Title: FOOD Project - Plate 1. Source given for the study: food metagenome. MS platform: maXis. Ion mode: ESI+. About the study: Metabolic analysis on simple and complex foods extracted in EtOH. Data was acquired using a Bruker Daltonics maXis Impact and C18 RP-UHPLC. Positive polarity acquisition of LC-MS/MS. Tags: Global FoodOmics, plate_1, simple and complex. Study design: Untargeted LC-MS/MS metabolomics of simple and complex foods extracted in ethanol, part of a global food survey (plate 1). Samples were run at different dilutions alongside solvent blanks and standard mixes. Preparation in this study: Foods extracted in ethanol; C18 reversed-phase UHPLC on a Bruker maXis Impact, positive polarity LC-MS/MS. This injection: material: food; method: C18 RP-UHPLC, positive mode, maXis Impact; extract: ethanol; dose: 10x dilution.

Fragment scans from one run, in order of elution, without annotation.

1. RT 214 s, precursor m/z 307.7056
mz <- c(83.0581, 84.0424, 84.0785, 86.0936, 129.0977, 147.1086, 196.1375, 197.1213, 224.1322, 260.1885)
intensity <- c(163, 319, 690, 557, 1000, 106, 598, 266, 180, 206)

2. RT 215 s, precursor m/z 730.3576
mz <- c(86.0936, 131.1132, 199.1002, 227.0943, 228.0975, 242.1413, 263.1329, 340.1755, 489.2215, 490.2244)
intensity <- c(105, 99, 164, 678, 86, 298, 164, 423, 1000, 222)

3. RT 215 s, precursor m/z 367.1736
mz <- c(86.0940, 87.0948, 123.0422, 129.0985, 136.0709, 147.0371, 158.1120, 159.1170, 165.0487, 182.0752)
intensity <- c(329, 38, 41, 36, 466, 50, 1000, 76, 223, 162)

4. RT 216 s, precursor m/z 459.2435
mz <- c(70.0637, 169.1276, 197.1212, 200.1325, 216.1160, 245.1042, 263.1293, 264.1337, 360.1789, 361.1824)
intensity <- c(247, 347, 226, 240, 136, 186, 1000, 168, 700, 190)

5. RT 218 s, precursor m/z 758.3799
mz <- c(199.1361, 217.1249, 245.1041, 246.1073, 392.1663, 489.2156, 490.2187, 514.2828, 560.2500, 758.3806)
intensity <- c(120, 154, 1000, 129, 93, 424, 119, 94, 152, 180)

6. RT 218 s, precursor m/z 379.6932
mz <- c(70.0635, 72.0790, 120.0760, 141.0968, 169.0907, 171.1426, 199.1363, 217.1248, 245.1042, 270.1704)
intensity <- c(519, 295, 496, 389, 412, 826, 733, 582, 1000, 185)

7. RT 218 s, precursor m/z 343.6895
mz <- c(70.0636, 112.0827, 127.0811, 155.0758, 169.1014, 186.1276, 197.0954, 214.1212, 217.1248, 229.1454)
intensity <- c(665, 348, 204, 258, 537, 362, 313, 1000, 165, 271)

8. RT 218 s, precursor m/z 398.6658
mz <- c(72.0784, 228.0931, 263.1229, 311.1447, 325.1427, 326.1320, 334.1475, 375.6644, 376.1663, 398.6668)
intensity <- c(155, 90, 210, 376, 91, 182, 1000, 400, 148, 263)

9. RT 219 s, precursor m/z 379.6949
mz <- c(70.0636, 72.0793, 120.0764, 141.0971, 169.0911, 171.1433, 199.1371, 217.1259, 245.1054, 270.1714)
intensity <- c(670, 389, 585, 438, 392, 948, 779, 615, 1000, 188)

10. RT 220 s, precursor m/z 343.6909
mz <- c(70.0636, 112.0828, 127.0818, 155.0769, 169.1025, 186.1284, 197.0962, 214.1222, 217.1258, 229.1462)
intensity <- c(648, 378, 165, 280, 533, 397, 263, 1000, 167, 302)

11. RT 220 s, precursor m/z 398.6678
mz <- c(72.0788, 198.0967, 227.0901, 263.1232, 311.1467, 325.1477, 326.1299, 334.1486, 375.6676, 398.6716)
intensity <- c(113, 134, 144, 239, 377, 141, 110, 1000, 542, 192)

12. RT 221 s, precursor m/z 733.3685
mz <- c(136.0718, 198.1182, 226.1123, 242.1437, 260.1532, 278.1057, 340.1770, 357.2036, 358.2063, 456.2693)
intensity <- c(94, 74, 356, 73, 113, 352, 104, 1000, 189, 78)

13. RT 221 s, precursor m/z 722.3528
mz <- c(86.0948, 193.0918, 221.0860, 240.0912, 242.1436, 243.1273, 260.1537, 334.1674, 371.1824, 463.2065)
intensity <- c(331, 525, 872, 409, 539, 1000, 681, 729, 392, 396)

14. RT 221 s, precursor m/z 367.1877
mz <- c(70.0642, 84.0429, 86.0945, 132.0977, 136.0719, 191.0768, 233.0853, 250.1120, 261.0797, 278.1060)
intensity <- c(103, 121, 138, 103, 1000, 87, 358, 191, 171, 535)

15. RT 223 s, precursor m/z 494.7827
mz <- c(70.0648, 129.0990, 130.0468, 147.0728, 227.0969, 244.1230, 245.1252, 337.1787, 408.2506, 436.2444)
intensity <- c(149, 293, 156, 486, 130, 1000, 117, 134, 208, 302)

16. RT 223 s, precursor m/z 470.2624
mz <- c(70.0643, 86.0949, 116.0678, 127.0838, 155.0779, 169.1281, 240.1522, 313.6835, 393.2155, 410.2408)
intensity <- c(509, 453, 1000, 327, 594, 364, 292, 307, 194, 303)

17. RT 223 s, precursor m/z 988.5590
mz <- c(244.1226, 436.2438, 440.2389, 521.3309, 549.3254, 550.3280, 717.4475, 745.4426, 746.4457, 988.5597)
intensity <- c(114, 59, 82, 27, 145, 48, 25, 177, 72, 1000)

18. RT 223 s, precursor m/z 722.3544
mz <- c(169.1284, 193.0932, 221.0855, 243.1272, 260.1548, 263.1323, 334.1677, 360.1823, 361.1874, 437.1902)
intensity <- c(146, 108, 197, 233, 119, 329, 126, 1000, 254, 133)

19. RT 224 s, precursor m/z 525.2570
mz <- c(70.0642, 136.0719, 137.0750, 235.1379, 263.1320, 264.1351)
intensity <- c(108, 369, 31, 145, 1000, 164)

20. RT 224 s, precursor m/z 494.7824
mz <- c(70.0644, 129.0993, 130.0460, 147.0723, 181.0920, 227.0971, 244.1226, 245.1254, 408.2506, 436.2421)
intensity <- c(214, 432, 190, 650, 158, 127, 1000, 147, 229, 325)

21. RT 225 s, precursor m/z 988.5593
mz <- c(244.1225, 436.2432, 440.2379, 521.3331, 549.3259, 550.3270, 717.4440, 745.4406, 746.4462, 988.5597)
intensity <- c(148, 68, 88, 28, 172, 58, 27, 178, 90, 1000)

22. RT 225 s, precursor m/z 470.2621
mz <- c(70.0642, 86.0941, 116.0676, 120.0779, 155.0773, 180.0958, 229.1482, 239.1432, 240.1503, 319.1691)
intensity <- c(457, 259, 295, 181, 265, 193, 1000, 446, 184, 187)

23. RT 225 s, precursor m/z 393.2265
mz <- c(70.0643, 155.0773, 185.0979, 229.1482, 239.1436, 242.1180, 256.1696, 285.1954, 296.1634, 313.1895)
intensity <- c(720, 250, 228, 753, 1000, 285, 323, 254, 241, 419)

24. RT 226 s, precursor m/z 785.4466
mz <- c(229.1482, 239.1436, 256.1705, 296.1637, 313.1882, 512.2838, 540.2779, 672.3647, 673.3672, 785.4470)
intensity <- c(51, 33, 22, 14, 9, 19, 16, 40, 15, 1000)

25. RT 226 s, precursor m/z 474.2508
mz <- c(70.0643, 180.0970, 211.1087, 216.1170, 217.1264, 229.1485, 230.1512, 239.1432, 319.1674, 421.2093)
intensity <- c(237, 151, 87, 91, 78, 1000, 132, 371, 120, 100)

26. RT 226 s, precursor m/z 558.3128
mz <- c(70.0642, 126.0518, 171.1445, 195.1069, 199.1382, 263.1316, 264.1348, 360.1819, 361.1848)
intensity <- c(58, 42, 68, 43, 50, 807, 139, 1000, 230)

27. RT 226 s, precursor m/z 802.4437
mz <- c(213.1173, 214.1206, 381.2034, 409.1971, 508.2625, 509.2645, 607.3294, 785.4466, 786.4497, 787.4525)
intensity <- c(750, 100, 90, 253, 327, 98, 184, 1000, 476, 122)

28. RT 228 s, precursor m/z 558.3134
mz <- c(70.0643, 126.0514, 171.1444, 195.1080, 199.1387, 263.1317, 264.1346, 360.1822, 361.1848)
intensity <- c(60, 44, 76, 46, 47, 838, 136, 1000, 222)

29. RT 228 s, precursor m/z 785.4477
mz <- c(229.1481, 239.1436, 244.1212, 256.1703, 296.1640, 512.2845, 540.2762, 672.3670, 673.3644, 785.4474)
intensity <- c(69, 35, 24, 24, 21, 22, 22, 46, 14, 1000)

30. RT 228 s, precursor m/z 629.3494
mz <- c(169.0930, 171.1445, 199.1389, 217.1275, 245.1221, 263.1319, 270.1742, 316.1569, 360.1824, 431.2173)
intensity <- c(326, 249, 409, 784, 1000, 331, 174, 240, 729, 268)

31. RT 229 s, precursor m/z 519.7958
mz <- c(70.0643, 72.0803, 86.0947, 116.0677, 127.0836, 155.0774, 169.1294, 185.1601, 213.1546, 410.2398)
intensity <- c(191, 262, 417, 464, 273, 487, 140, 1000, 259, 224)

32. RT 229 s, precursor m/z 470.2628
mz <- c(70.0644, 127.0833, 155.0777, 229.1486, 230.1512, 342.1945, 382.2469, 410.2403, 439.2663, 467.2609)
intensity <- c(253, 188, 363, 1000, 135, 175, 87, 205, 100, 149)

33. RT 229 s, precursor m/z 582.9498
mz <- c(70.0650, 110.0690, 129.0985, 136.0728, 169.1288, 213.1181, 226.1496, 263.1324, 264.1341, 580.2950)
intensity <- c(278, 363, 291, 270, 267, 228, 233, 1000, 162, 218)

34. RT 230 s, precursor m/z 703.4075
mz <- c(129.0987, 147.0724, 169.1283, 226.1517, 244.1221, 245.1255, 279.1261, 601.3179, 700.3875, 701.3849)
intensity <- c(98, 207, 101, 110, 1000, 140, 109, 173, 105, 136)

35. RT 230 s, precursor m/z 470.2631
mz <- c(70.0646, 127.0833, 155.0778, 229.1487, 230.1514, 342.1947, 382.2464, 410.2407, 439.2670, 467.2615)
intensity <- c(462, 308, 510, 1000, 132, 158, 116, 253, 131, 176)

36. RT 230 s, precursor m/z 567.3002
mz <- c(86.0949, 116.0678, 226.0760, 229.1481, 294.1376, 311.1634, 312.1667, 339.1576, 340.1609, 424.2443)
intensity <- c(726, 217, 302, 152, 227, 1000, 161, 744, 142, 98)

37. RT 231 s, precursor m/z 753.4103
mz <- c(86.0946, 229.1487, 244.1225, 245.1084, 311.1633, 339.1573, 340.1597, 424.2460, 452.2393, 489.2224)
intensity <- c(302, 337, 463, 494, 685, 1000, 168, 291, 627, 223)

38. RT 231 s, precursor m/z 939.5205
mz <- c(213.1172, 229.1472, 410.2411, 411.2532, 605.2482, 694.3458, 725.3979, 826.4342, 922.5004, 939.5201)
intensity <- c(9, 13, 30, 8, 7, 8, 8, 15, 7, 1000)

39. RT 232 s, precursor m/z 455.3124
mz <- c(70.0646, 86.0951, 183.1449, 199.1759, 229.1493, 230.1523)
intensity <- c(136, 178, 36, 125, 1000, 129)

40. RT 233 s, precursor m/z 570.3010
mz <- c(86.0952, 129.0994, 136.0725, 169.1298, 175.0854, 197.1241, 226.1509, 233.1226, 261.1173, 284.1337)
intensity <- c(394, 1000, 184, 212, 151, 144, 153, 241, 237, 152)

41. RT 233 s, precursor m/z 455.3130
mz <- c(70.0648, 86.0949, 183.1449, 199.1759, 229.1494, 230.1519)
intensity <- c(157, 206, 39, 114, 1000, 124)

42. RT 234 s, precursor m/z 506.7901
mz <- c(70.0646, 86.0951, 133.0578, 183.1442, 239.1444, 246.1385, 265.1599, 313.1900, 313.6868, 327.6817)
intensity <- c(337, 396, 1000, 342, 449, 336, 437, 193, 286, 435)

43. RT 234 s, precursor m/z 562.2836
mz <- c(70.0646, 120.0782, 129.0993, 217.1284, 226.1494, 263.1331, 264.1363, 326.1636, 373.2151, 536.2748)
intensity <- c(158, 261, 126, 105, 254, 1000, 166, 116, 126, 206)

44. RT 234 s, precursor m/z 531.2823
mz <- c(70.0647, 120.0781, 127.0839, 155.0780, 156.0804, 229.1495, 230.1526, 284.1329, 302.1434, 376.2146)
intensity <- c(69, 63, 268, 471, 36, 1000, 130, 66, 60, 39)

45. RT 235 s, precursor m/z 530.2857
mz <- c(70.0645, 120.0782, 127.0837, 155.0780, 156.0811, 183.1452, 229.1493, 230.1526, 284.1332, 302.1434)
intensity <- c(101, 70, 331, 523, 48, 36, 1000, 138, 66, 57)

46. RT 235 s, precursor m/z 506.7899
mz <- c(70.0645, 86.0953, 133.0578, 183.1454, 239.1450, 246.1393, 265.1605, 313.1915, 313.6877, 327.6822)
intensity <- c(335, 508, 1000, 379, 452, 366, 394, 245, 332, 346)

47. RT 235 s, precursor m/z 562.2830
mz <- c(70.0648, 120.0781, 129.0994, 217.1280, 226.1498, 263.1330, 264.1355, 326.1633, 373.2152, 536.2736)
intensity <- c(168, 281, 157, 102, 268, 1000, 169, 122, 121, 195)

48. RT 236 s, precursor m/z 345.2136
mz <- c(70.0647, 110.0689, 138.0630, 166.0573, 178.1298, 223.1503, 224.1535, 229.1494, 251.1446, 252.1468)
intensity <- c(209, 1000, 83, 99, 382, 757, 98, 158, 559, 73)

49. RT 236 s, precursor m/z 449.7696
mz <- c(70.0647, 86.0950, 185.1603, 229.1495, 230.1514, 239.1453, 321.7020, 369.2528, 413.2215, 426.2728)
intensity <- c(409, 152, 277, 1000, 139, 122, 172, 286, 157, 171)

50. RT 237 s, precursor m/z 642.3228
mz <- c(86.0951, 102.0529, 132.0993, 136.0727, 197.1248, 240.0931, 242.1440, 243.1285, 260.1551, 619.3050)
intensity <- c(361, 257, 261, 487, 247, 264, 659, 1000, 392, 361)

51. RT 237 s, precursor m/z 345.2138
mz <- c(70.0649, 86.0942, 110.0687, 116.0683, 166.0578, 178.1292, 223.1499, 224.1536, 234.1175, 251.1440)
intensity <- c(214, 146, 1000, 151, 100, 341, 696, 106, 98, 558)

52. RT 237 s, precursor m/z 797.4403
mz <- c(169.1297, 197.1241, 455.2553, 554.3225, 583.3099, 682.3785, 683.3802, 698.3739, 699.3757, 797.4397)
intensity <- c(256, 353, 264, 377, 326, 766, 320, 527, 210, 1000)

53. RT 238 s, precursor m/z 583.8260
mz <- c(70.0646, 86.0951, 133.0582, 155.0775, 183.1447, 211.1397, 246.1397, 390.7228, 404.7188, 405.2195)
intensity <- c(306, 364, 906, 305, 501, 306, 476, 443, 1000, 491)

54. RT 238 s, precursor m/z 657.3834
mz <- c(171.1457, 197.1238, 199.1396, 263.1331, 264.1360, 298.2064, 360.1839, 361.1866, 459.2495)
intensity <- c(66, 42, 142, 373, 56, 31, 1000, 234, 50)

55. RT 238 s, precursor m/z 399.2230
mz <- c(70.0644, 84.0435, 116.0680, 120.0784, 169.1311, 197.1232, 217.1279, 227.0976, 245.1224, 342.1749)
intensity <- c(546, 359, 1000, 643, 454, 513, 777, 416, 591, 648)

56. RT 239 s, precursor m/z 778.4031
mz <- c(136.0728, 169.1297, 181.0928, 197.1237, 275.0969, 292.1227, 421.1623, 568.3232, 568.8259, 778.4033)
intensity <- c(845, 284, 596, 238, 201, 1000, 564, 252, 206, 417)

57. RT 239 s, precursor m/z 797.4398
mz <- c(169.1306, 197.1238, 455.2580, 554.3237, 583.3121, 682.3782, 683.3824, 698.3736, 699.3763, 797.4409)
intensity <- c(281, 427, 296, 411, 384, 718, 299, 496, 225, 1000)

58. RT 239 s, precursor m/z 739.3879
mz <- c(136.0725, 185.1617, 213.1549, 217.1289, 229.1505, 245.1244, 364.1795, 365.1794, 527.2397, 630.3506)
intensity <- c(304, 229, 252, 375, 187, 408, 1000, 245, 354, 294)

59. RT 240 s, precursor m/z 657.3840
mz <- c(171.1454, 197.1241, 199.1398, 263.1333, 264.1364, 360.1841, 361.1871, 459.2505)
intensity <- c(72, 45, 151, 410, 70, 1000, 226, 47)

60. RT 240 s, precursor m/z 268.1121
mz <- c(85.0268, 96.0780, 110.0932, 138.0884, 151.0352, 164.0659, 182.0776, 184.0934, 222.1073, 268.1128)
intensity <- c(113, 117, 218, 1000, 406, 296, 625, 186, 875, 226)

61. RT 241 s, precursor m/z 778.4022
mz <- c(136.0724, 169.1306, 181.0930, 197.1237, 226.1138, 292.1223, 421.1609, 520.2658, 568.3216, 778.4036)
intensity <- c(942, 297, 539, 218, 215, 1000, 562, 210, 229, 434)

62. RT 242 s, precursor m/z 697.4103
mz <- c(229.1496, 243.1034, 311.1648, 328.1909, 338.1754, 339.1603, 356.1853, 357.1879, 451.2574, 469.2677)
intensity <- c(330, 740, 182, 124, 200, 209, 1000, 180, 119, 432)

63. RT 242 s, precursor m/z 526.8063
mz <- c(70.0650, 86.0950, 155.0782, 169.1296, 183.1449, 229.1499, 230.1530, 313.6863, 410.2417, 441.7557)
intensity <- c(169, 152, 105, 81, 59, 1000, 158, 87, 79, 71)

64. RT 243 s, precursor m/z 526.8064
mz <- c(70.0649, 86.0952, 127.0841, 155.0788, 169.1300, 229.1498, 230.1524, 240.1530, 313.6865, 410.2426)
intensity <- c(197, 150, 64, 117, 102, 1000, 135, 63, 81, 74)

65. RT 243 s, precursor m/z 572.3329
mz <- c(169.1302, 197.1241, 200.1351, 217.1291, 228.1293, 229.1494, 230.1528, 376.2157, 473.2668, 474.2699)
intensity <- c(250, 242, 1000, 141, 610, 835, 160, 233, 731, 219)

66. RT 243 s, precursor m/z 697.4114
mz <- c(226.0782, 229.1500, 243.1031, 311.1653, 328.1907, 338.1750, 339.1602, 356.1856, 357.1873, 469.2668)
intensity <- c(139, 383, 882, 209, 142, 178, 228, 1000, 217, 396)

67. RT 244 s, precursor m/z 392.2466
mz <- c(86.0952, 120.0784, 121.0812, 229.1493, 233.1601, 234.1613, 245.1802)
intensity <- c(182, 1000, 87, 33, 196, 35, 97)

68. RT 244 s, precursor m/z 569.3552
mz <- c(155.1147, 183.1092, 200.1352, 201.1383, 228.1296, 229.1496, 230.1527, 341.2117, 342.2296, 473.2665)
intensity <- c(66, 71, 1000, 101, 625, 875, 113, 160, 107, 106)

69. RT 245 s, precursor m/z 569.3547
mz <- c(86.0952, 155.1149, 183.1091, 200.1352, 201.1382, 228.1295, 229.1496, 230.1527, 341.2116, 342.2296)
intensity <- c(72, 69, 77, 1000, 103, 548, 809, 102, 132, 88)

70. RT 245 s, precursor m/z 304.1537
mz <- c(86.0950, 146.0076, 171.0039, 189.0140, 215.0672, 247.1245, 257.0760, 284.0854, 301.1080, 302.0948)
intensity <- c(1000, 384, 654, 694, 373, 362, 446, 866, 313, 536)

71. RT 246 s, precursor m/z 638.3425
mz <- c(70.0647, 136.0729, 185.1609, 213.1553, 233.1239, 261.1178, 263.1337, 264.1367, 426.1938, 427.1970)
intensity <- c(42, 240, 187, 213, 47, 56, 1000, 167, 221, 63)

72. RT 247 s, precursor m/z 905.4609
mz <- c(245.1083, 247.1386, 346.2069, 417.2415, 489.2247, 490.2282, 560.2609, 660.3250, 661.3530, 905.4612)
intensity <- c(1000, 243, 296, 157, 696, 153, 231, 157, 152, 364)

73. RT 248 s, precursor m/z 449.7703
mz <- c(70.0648, 120.0788, 183.1455, 217.1287, 239.1450, 256.1718, 265.1613, 313.1917, 313.6869, 342.1731)
intensity <- c(953, 402, 632, 438, 919, 392, 1000, 676, 405, 337)

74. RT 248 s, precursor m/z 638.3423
mz <- c(70.0648, 136.0729, 185.1609, 213.1555, 261.1181, 263.1338, 264.1368, 333.0561, 426.1939, 427.1975)
intensity <- c(50, 254, 201, 214, 57, 1000, 160, 76, 202, 55)

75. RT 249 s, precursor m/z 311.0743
mz <- c(92.0480, 108.0422, 154.0580, 155.0655, 156.0082, 156.0737, 157.0760, 218.0187, 245.0983, 311.0742)
intensity <- c(184, 354, 96, 78, 414, 1000, 70, 77, 126, 200)

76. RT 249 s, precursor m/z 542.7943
mz <- c(70.0646, 169.1302, 197.1245, 230.1090, 263.1338, 264.1368, 296.1907, 331.1550, 360.1846, 361.1872)
intensity <- c(158, 232, 370, 376, 1000, 174, 260, 151, 767, 196)

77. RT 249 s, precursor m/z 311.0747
mz <- c(92.0480, 108.0424, 154.0583, 155.0656, 156.0085, 156.0739, 173.0548, 218.0189, 245.0984, 311.0750)
intensity <- c(233, 393, 114, 85, 392, 1000, 79, 69, 112, 158)

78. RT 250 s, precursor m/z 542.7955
mz <- c(169.1301, 197.1247, 230.1091, 263.1338, 264.1367, 296.1907, 298.1693, 331.1547, 360.1843, 361.1873)
intensity <- c(213, 342, 316, 1000, 187, 252, 132, 163, 814, 191)

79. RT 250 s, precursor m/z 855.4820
mz <- c(263.1340, 298.1700, 360.1848, 361.1877, 397.2373, 398.2399, 468.3092, 496.3038, 497.3068, 855.4828)
intensity <- c(139, 166, 1000, 231, 354, 80, 63, 416, 116, 248)

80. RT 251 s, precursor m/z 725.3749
mz <- c(136.0733, 173.1252, 201.1197, 202.1232, 263.1341, 264.1374, 300.1864, 301.1894, 426.1956, 463.2461)
intensity <- c(130, 181, 651, 66, 1000, 158, 530, 78, 219, 85)

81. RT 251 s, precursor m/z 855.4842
mz <- c(263.1342, 298.1707, 360.1855, 361.1887, 397.2373, 496.3046, 497.3073, 852.3985, 853.4017, 855.4855)
intensity <- c(142, 176, 1000, 216, 351, 395, 101, 325, 176, 239)

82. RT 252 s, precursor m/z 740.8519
mz <- c(70.0649, 129.0996, 136.0725, 185.0890, 217.1293, 226.1510, 233.0914, 245.1241, 263.1340, 264.1371)
intensity <- c(124, 431, 144, 123, 221, 242, 206, 133, 1000, 151)

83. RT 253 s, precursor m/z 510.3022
mz <- c(86.0955, 129.0999, 136.0733, 137.0764, 240.0930, 249.1557, 258.1039, 260.1923, 277.1521, 371.1853)
intensity <- c(109, 240, 1000, 90, 75, 231, 199, 143, 80, 172)

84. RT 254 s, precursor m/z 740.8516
mz <- c(84.0794, 86.0952, 129.0996, 133.0839, 136.0732, 159.0885, 226.1134, 226.1500, 263.1337, 405.7217)
intensity <- c(320, 197, 1000, 214, 428, 308, 167, 153, 345, 142)

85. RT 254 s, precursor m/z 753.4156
mz <- c(169.1305, 197.1249, 212.0989, 229.1504, 230.1090, 240.0935, 258.1042, 360.1852, 624.8660, 625.3676)
intensity <- c(1000, 678, 371, 978, 623, 359, 725, 417, 519, 362)

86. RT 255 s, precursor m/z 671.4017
mz <- c(217.1295, 245.1239, 279.1656, 342.1750, 360.1854, 376.2163, 377.2198, 473.2676, 474.2711, 475.2739)
intensity <- c(58, 79, 61, 40, 51, 179, 44, 1000, 287, 46)

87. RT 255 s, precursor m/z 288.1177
mz <- c(84.0435, 93.0684, 103.0515, 105.0415, 121.0625, 122.0654, 151.0367, 168.0627, 204.0970, 288.1195)
intensity <- c(52, 104, 129, 53, 1000, 105, 79, 190, 130, 118)

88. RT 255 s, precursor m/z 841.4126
mz <- c(136.0730, 187.1044, 215.0990, 240.0933, 242.1460, 243.1297, 260.1557, 371.1859, 734.3676, 734.8694)
intensity <- c(261, 1000, 284, 351, 575, 791, 670, 283, 524, 394)

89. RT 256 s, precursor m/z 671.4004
mz <- c(120.0786, 217.1298, 245.1243, 279.1653, 360.1850, 376.2161, 377.2192, 473.2678, 474.2706, 475.2741)
intensity <- c(43, 73, 85, 75, 60, 193, 43, 1000, 280, 44)

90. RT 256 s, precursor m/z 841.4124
mz <- c(136.0733, 187.1046, 240.0931, 242.1452, 243.1292, 260.1550, 371.1860, 389.1958, 734.3678, 734.8716)
intensity <- c(321, 1000, 373, 523, 711, 703, 350, 317, 508, 429)

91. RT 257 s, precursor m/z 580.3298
mz <- c(70.0651, 86.0955, 155.0784, 183.1462, 229.1505, 231.1660, 342.6984, 391.2257, 405.2209, 405.7234)
intensity <- c(467, 798, 526, 721, 1000, 868, 458, 540, 975, 704)

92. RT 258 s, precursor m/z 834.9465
mz <- c(136.0732, 169.1302, 181.0936, 197.1242, 229.1504, 292.1236, 421.1644, 624.8674, 625.3688, 834.9470)
intensity <- c(751, 222, 437, 218, 690, 1000, 641, 292, 208, 626)

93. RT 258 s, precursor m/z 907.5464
mz <- c(340.1549, 453.2379, 454.2393, 538.3256, 566.3198, 567.3232, 651.4078, 679.4026, 680.4056, 907.5471)
intensity <- c(136, 421, 102, 212, 615, 193, 126, 667, 278, 1000)

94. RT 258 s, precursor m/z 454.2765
mz <- c(70.0648, 86.0954, 183.1444, 211.1386, 226.1144, 229.1502, 243.1034, 340.1560, 341.1569, 425.2422)
intensity <- c(388, 239, 161, 146, 467, 1000, 203, 765, 138, 262)

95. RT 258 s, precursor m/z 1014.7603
mz <- c(136.0731, 217.1141, 226.1135, 233.1252, 292.1241, 389.1747, 567.2849, 598.8015, 680.3284, 1014.7657)
intensity <- c(1000, 634, 322, 316, 600, 691, 466, 371, 327, 590)

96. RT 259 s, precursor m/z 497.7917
mz <- c(70.0649, 86.0953, 173.1253, 198.1200, 226.1144, 229.1504, 340.1555, 341.1577, 425.2430, 453.2383)
intensity <- c(280, 271, 559, 182, 708, 1000, 961, 181, 193, 344)

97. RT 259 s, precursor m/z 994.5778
mz <- c(340.1554, 453.2377, 566.3203, 653.3511, 698.3759, 748.4224, 766.4333, 767.4365, 794.4641, 994.5789)
intensity <- c(398, 575, 647, 720, 459, 392, 1000, 445, 413, 938)

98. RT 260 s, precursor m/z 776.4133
mz <- c(230.1091, 245.1087, 246.1124, 296.1913, 331.1549, 455.2571, 583.3138, 584.3160, 626.3408, 725.4075)
intensity <- c(185, 1000, 117, 151, 122, 111, 319, 120, 112, 223)

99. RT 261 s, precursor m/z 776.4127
mz <- c(230.1096, 245.1089, 246.1123, 296.1917, 331.1559, 455.2573, 583.3146, 584.3172, 626.3401, 725.4081)
intensity <- c(206, 1000, 124, 163, 148, 108, 338, 106, 110, 206)

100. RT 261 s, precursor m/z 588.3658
mz <- c(120.0785, 183.1457, 211.1401, 217.1295, 245.1240, 324.2227, 358.2059, 441.2999, 471.2883, 588.3655)
intensity <- c(260, 524, 530, 650, 1000, 266, 478, 217, 240, 443)

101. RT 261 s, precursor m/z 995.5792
mz <- c(340.1551, 453.2376, 566.3199, 653.3510, 698.3762, 699.3789, 766.4335, 767.4360, 794.4653, 995.5799)
intensity <- c(300, 428, 458, 523, 1000, 402, 640, 259, 278, 709)

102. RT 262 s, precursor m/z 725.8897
mz <- c(129.0993, 229.1500, 245.1098, 246.1115, 296.1907, 342.1743, 583.3143, 624.3630, 723.3540, 724.3539)
intensity <- c(99, 150, 1000, 128, 164, 106, 226, 164, 185, 205)

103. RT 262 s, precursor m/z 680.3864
mz <- c(86.0955, 226.0787, 229.1505, 230.1537, 311.1662, 312.1693, 339.1603, 340.1627, 424.2490, 452.2415)
intensity <- c(227, 62, 1000, 137, 328, 55, 320, 63, 52, 74)

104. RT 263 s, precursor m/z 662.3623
mz <- c(70.0651, 245.1091, 246.1129, 296.1913, 298.1710, 342.1748, 397.2372, 455.2580, 496.3046, 583.3139)
intensity <- c(89, 1000, 108, 86, 219, 156, 204, 96, 193, 196)

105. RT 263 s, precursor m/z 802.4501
mz <- c(129.0993, 169.1302, 197.1245, 226.1512, 230.1091, 263.1351, 296.1920, 331.1549, 471.3209, 583.3140)
intensity <- c(365, 304, 425, 424, 1000, 575, 558, 548, 347, 333)

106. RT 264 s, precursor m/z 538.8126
mz <- c(86.0954, 129.1000, 136.0735, 193.0939, 194.0972, 221.0885, 243.1303, 258.1037, 260.1923, 371.1861)
intensity <- c(227, 497, 1000, 979, 112, 239, 132, 266, 321, 369)

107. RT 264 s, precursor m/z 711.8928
mz <- c(116.0686, 226.1150, 227.0999, 230.1095, 296.1913, 331.1544, 455.2586, 583.3160, 698.3770, 699.3778)
intensity <- c(452, 511, 496, 733, 496, 470, 493, 741, 1000, 413)

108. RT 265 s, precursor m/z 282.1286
mz <- c(124.1103, 150.0884, 151.0365, 152.1047, 168.0614, 178.0836, 196.0931, 198.1093, 236.1236, 282.1279)
intensity <- c(116, 119, 424, 1000, 124, 341, 903, 215, 947, 298)

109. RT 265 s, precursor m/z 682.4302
mz <- c(86.0956, 129.1004, 199.1768, 227.1714, 228.1301, 229.1507, 230.1519, 311.1666, 339.1609, 341.2130)
intensity <- c(278, 148, 136, 174, 566, 1000, 156, 209, 279, 358)

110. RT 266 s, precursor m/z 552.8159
mz <- c(86.0955, 136.0732, 193.0939, 221.0885, 258.1041, 271.1721, 288.1978, 371.1856, 401.2803, 514.3633)
intensity <- c(278, 792, 1000, 302, 116, 130, 203, 144, 174, 150)

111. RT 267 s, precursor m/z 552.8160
mz <- c(86.0956, 136.0733, 193.0937, 194.0971, 221.0881, 243.1296, 258.1044, 288.1976, 401.2809, 514.3619)
intensity <- c(362, 837, 1000, 135, 287, 114, 148, 207, 198, 146)

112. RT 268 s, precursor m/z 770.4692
mz <- c(199.1407, 245.1240, 342.1754, 360.1855, 376.2168, 473.2681, 474.2713, 475.2736, 572.3350, 770.4696)
intensity <- c(83, 36, 32, 31, 108, 1000, 288, 42, 53, 68)

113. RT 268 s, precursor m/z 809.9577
mz <- c(169.1305, 197.1247, 230.1086, 258.1031, 342.2322, 681.4100, 681.9070, 801.4529, 808.4211, 809.9584)
intensity <- c(1000, 644, 762, 890, 615, 625, 537, 603, 443, 797)

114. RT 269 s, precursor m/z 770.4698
mz <- c(171.1464, 199.1407, 245.1243, 279.1656, 376.2171, 473.2685, 474.2716, 475.2745, 572.3359, 770.4702)
intensity <- c(39, 97, 48, 40, 127, 1000, 288, 44, 51, 59)

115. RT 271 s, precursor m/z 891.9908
mz <- c(136.0733, 169.1309, 181.0941, 197.1250, 292.1244, 342.2333, 421.1649, 681.4091, 681.9106, 891.9918)
intensity <- c(599, 193, 382, 208, 1000, 385, 696, 280, 222, 940)

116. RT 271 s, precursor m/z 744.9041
mz <- c(70.0651, 169.1307, 197.1245, 229.1507, 230.1548, 338.1290, 409.2017, 437.1963, 438.1979, 550.2791)
intensity <- c(110, 805, 190, 1000, 142, 507, 418, 617, 156, 136)

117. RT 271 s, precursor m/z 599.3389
mz <- c(169.1308, 197.1252, 217.1300, 230.1097, 245.1243, 296.1922, 331.1552, 376.2171, 473.2682, 474.2722)
intensity <- c(181, 334, 238, 434, 192, 338, 214, 317, 1000, 275)

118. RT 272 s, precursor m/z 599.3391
mz <- c(169.1309, 197.1246, 217.1297, 230.1091, 245.1242, 296.1920, 331.1569, 376.2177, 473.2691, 474.2712)
intensity <- c(227, 405, 271, 513, 226, 369, 219, 382, 1000, 309)
